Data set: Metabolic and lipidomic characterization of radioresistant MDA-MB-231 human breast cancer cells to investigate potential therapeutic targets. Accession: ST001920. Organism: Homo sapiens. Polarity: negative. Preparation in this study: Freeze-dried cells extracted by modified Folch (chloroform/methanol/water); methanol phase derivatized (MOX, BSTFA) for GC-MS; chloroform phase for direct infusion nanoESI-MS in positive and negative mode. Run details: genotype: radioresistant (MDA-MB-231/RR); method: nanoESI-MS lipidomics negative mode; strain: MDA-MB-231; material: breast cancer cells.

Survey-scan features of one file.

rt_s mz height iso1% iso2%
98 637.1 2.6e3 - -
98 612.0 5.7e3 - -
98 509.3 5.6e3 - -
98 576.2 4.4e3 - -
98 1068.6 3.6e3 56 -
98 1040.9 2.7e3 - -
98 634.6 2.4e3 - -
98 608.5 6.8e3 - -
98 538.8 6.4e3 - -
98 632.5 3.6e3 - -
98 605.5 2.9e3 - -
98 590.8 2.9e3 - -
98 666.1 2.5e3 - -
99 511.0 5.2e3 - -
99 718.5 4.9e3 70 -
99 599.9 3.6e3 - -
99 550.4 3.5e3 - -
99 556.4 3.5e3 - -
99 598.1 3.4e3 - -
99 606.9 6.5e3 - -
99 616.0 5.9e3 - -
99 886.6 5.3e3 - -
99 606.4 4.9e3 - -
99 808.7 4.7e3 - -
99 508.1 2.9e3 - -
99 1061.6 2.6e3 - -
99 774.5 3.0e3 - -
99 1064.1 2.9e3 - -
99 1038.4 2.9e3 - -
99 538.9 6.7e3 - -
99 790.3 4.8e3 - -
99 534.2 4.7e3 - -
99 579.9 3.9e3 - -
99 1040.2 3.7e3 - -
99 758.6 3.4e3 - -
99 533.1 3.4e3 - -
99 721.5 3.1e3 - -
99 613.5 3.7e3 - -
99 834.6 2.7e3 - -
99 638.1 2.6e3 - -
99 785.2 6.1e3 - -
99 640.0 3.2e3 - -
99 749.6 3.0e3 - -
99 639.1 2.8e3 - -
99 1041.6 3.1e3 - -
99 762.3 3.0e3 - -
99 775.6 2.8e3 - -
99 764.5 2.8e3 - -
99 599.3 2.7e3 - -
99 548.3 2.6e3 - -
99 612.5 5.0e3 - -
99 630.9 3.6e3 - -
99 810.4 3.6e3 - -
99 1066.7 3.0e3 - -
99 762.4 2.8e3 - -
99 575.5 2.7e3 - -
99 776.5 2.5e3 - -
100 887.6 5.5e3 - -
100 534.4 5.1e3 - -
100 766.6 3.2e3 - -
100 757.5 2.7e3 - -
100 578.1 5.7e3 - -
100 556.4 3.7e3 - -
100 745.7 2.5e3 - -
100 775.7 3.2e3 - -
100 616.8 2.4e3 - -
100 748.7 4.7e3 - -
100 512.1 3.0e3 - -
100 863.7 2.7e3 - -
100 523.1 2.5e3 - -
100 569.3 2.4e3 - -
100 558.5 6.7e3 - -
100 807.6 6.1e3 - -
100 789.3 6.0e3 - -
100 596.4 5.5e3 - -
100 1038.2 2.8e3 - -
100 594.3 6.5e3 - -
100 582.4 5.4e3 - -
100 887.5 4.9e3 - -
100 806.2 3.0e3 - -
100 576.9 2.5e3 - -
100 639.8 2.5e3 - -
100 606.5 5.5e3 - -
100 567.1 4.9e3 - -
100 551.2 4.4e3 - -
100 1042.6 2.6e3 - -
100 612.1 5.9e3 - -
100 805.3 3.4e3 - -
100 552.5 3.0e3 - -
100 831.6 2.9e3 - -
101 789.3 5.9e3 64 -
101 557.2 4.8e3 - -
101 604.9 2.9e3 - -
101 617.1 2.7e3 - -
101 865.5 2.6e3 - -
101 758.2 4.9e3 - -
101 592.1 4.9e3 - -
101 784.8 4.1e3 - -
101 540.0 3.7e3 - -
101 774.5 3.4e3 - -
101 844.5 3.1e3 - -
101 804.6 2.9e3 - -
101 773.6 2.7e3 - -
101 693.5 2.7e3 - -
101 750.5 3.1e3 61 -
101 721.7 4.1e3 - -
101 818.7 3.6e3 - -
101 757.7 3.3e3 - -
101 617.4 2.4e3 - -
101 590.1 5.1e3 - -
101 863.6 3.5e3 75 -
101 886.6 4.7e3 - -
101 575.7 4.1e3 - -
101 719.5 4.0e3 - -
101 581.7 3.5e3 - -
101 836.5 3.4e3 - -
101 600.4 2.8e3 - -
101 831.4 2.7e3 - -
101 616.0 5.3e3 - -
101 1040.4 3.0e3 - -
101 633.3 2.9e3 - -
101 722.5 2.9e3 - -
101 1067.7 2.8e3 - -
101 633.5 2.8e3 - -
101 623.9 2.6e3 - -
101 538.2 6.2e3 - -
101 576.4 4.0e3 - -
101 844.4 3.0e3 - -
101 1062.4 2.6e3 - -
102 606.4 5.5e3 - -
102 596.2 5.2e3 - -
102 613.2 4.7e3 - -
102 618.2 3.1e3 64 -
102 833.8 2.6e3 - -
102 766.5 2.5e3 - -
102 716.5 2.5e3 - -
102 887.6 5.2e3 - -
102 550.0 4.5e3 - -
102 552.4 4.0e3 - -
102 540.1 3.9e3 - -
102 550.8 3.3e3 - -
102 533.2 3.3e3 - -
102 790.0 2.7e3 - -
102 832.3 2.6e3 - -
102 748.6 5.3e3 51 -
102 783.7 3.7e3 - -
102 596.5 3.1e3 - -
102 831.3 2.8e3 - -
102 556.1 2.4e3 - -
102 805.9 3.3e3 - -
102 593.1 3.2e3 - -
102 1038.8 2.7e3 - -
102 557.0 6.0e3 - -
102 511.1 5.3e3 - -
102 809.3 4.2e3 - -
102 634.0 3.0e3 - -
102 567.7 2.8e3 - -
102 568.1 5.4e3 - -
102 608.4 5.4e3 - -
102 1014.4 3.2e3 - -
102 834.3 3.1e3 - -
102 568.8 2.5e3 - -
102 626.2 2.5e3 - -
102 763.5 2.5e3 - -
102 592.2 4.7e3 - -
102 748.2 2.5e3 - -
102 764.6 2.4e3 - -
103 583.7 6.6e3 - -
103 612.8 5.6e3 - -
103 511.3 5.2e3 - -
103 785.0 4.6e3 - -
103 552.2 4.0e3 - -
103 834.7 2.9e3 - -
103 761.3 6.1e3 - -
103 807.0 5.9e3 - -
103 577.9 5.7e3 - -
103 593.8 5.6e3 - -
103 582.1 5.3e3 - -
103 718.6 5.1e3 - -
103 833.6 3.1e3 - -
103 886.2 2.5e3 - -
103 776.6 2.5e3 - -
103 666.2 2.4e3 59 -
103 595.2 4.8e3 - -
103 579.1 4.2e3 - -
103 835.6 3.7e3 - -
103 510.2 3.6e3 - -
103 833.3 3.1e3 - -
103 641.9 2.9e3 50 -
103 721.7 2.8e3 - -
103 863.6 4.1e3 - -
103 591.7 3.2e3 - -
103 508.3 2.5e3 - -
103 588.3 6.1e3 - -
103 549.1 3.1e3 - -
103 578.9 3.0e3 - -
103 1088.6 2.5e3 - -
103 508.6 3.6e3 - -
103 632.4 3.5e3 - -
103 577.4 3.5e3 - -
